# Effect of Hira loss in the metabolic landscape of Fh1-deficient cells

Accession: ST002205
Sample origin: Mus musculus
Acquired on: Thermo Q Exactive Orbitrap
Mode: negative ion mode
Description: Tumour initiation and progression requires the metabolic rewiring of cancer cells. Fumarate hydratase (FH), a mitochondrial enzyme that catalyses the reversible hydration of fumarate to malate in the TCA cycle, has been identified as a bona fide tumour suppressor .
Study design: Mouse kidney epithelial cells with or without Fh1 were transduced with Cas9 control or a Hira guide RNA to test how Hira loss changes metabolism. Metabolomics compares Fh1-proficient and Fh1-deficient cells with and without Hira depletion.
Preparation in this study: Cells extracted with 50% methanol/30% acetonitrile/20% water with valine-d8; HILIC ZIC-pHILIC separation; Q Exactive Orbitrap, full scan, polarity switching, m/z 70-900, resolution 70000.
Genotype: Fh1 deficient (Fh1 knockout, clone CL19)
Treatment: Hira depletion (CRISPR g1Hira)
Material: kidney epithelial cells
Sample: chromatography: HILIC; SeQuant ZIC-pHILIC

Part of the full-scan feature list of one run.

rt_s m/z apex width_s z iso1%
1006 895.370 5.1e5 7 - -
1006 205.966 4.5e5 8 - -
1006 323.884 4.1e5 14 - -
1006 878.211 3.9e5 7 - -
1006 663.808 3.9e5 8 - -
1006 710.273 3.7e5 9 - -
1006 86.973 3.7e5 13 - -
1006 323.906 3.3e5 10 - -
1006 321.916 3.2e5 6 - -
1006 610.825 3.1e5 10 - -
1006 833.745 1.9e5 9 - -
1006 825.061 1.9e5 6 - -
1006 804.240 1.6e5 6 - -
1006 196.956 1.6e5 9 - -
1006 220.919 1.4e5 13 - -
1006 73.977 1.0e5 9 - -
1007 505.850 1.0e6 8 - -
1007 732.094 1.0e6 9 - -
1007 295.406 9.2e5 17 - -
1007 749.763 9.1e5 9 - -
1007 813.736 8.6e5 8 - -
1007 621.816 7.3e5 7 - -
1007 168.973 7.2e5 20 - -
1007 537.834 6.1e5 11 - -
1007 100.002 5.8e5 13 - -
1007 716.789 5.8e5 9 - -
1007 408.885 5.5e5 11 - -
1007 454.353 5.1e5 7 2 35
1007 495.843 5.0e5 13 - -
1007 698.274 4.9e5 8 - -
1007 297.915 4.9e5 15 - -
1007 769.772 4.7e5 8 - -
1007 732.429 4.4e5 8 - -
1007 727.781 4.4e5 7 - -
1007 522.865 4.2e5 11 - -
1007 146.980 3.9e5 9 - -
1007 473.861 3.8e5 10 - -
1007 257.923 3.6e5 9 - -
1007 211.953 3.5e5 7 - -
1007 80.010 1.8e5 22 - -
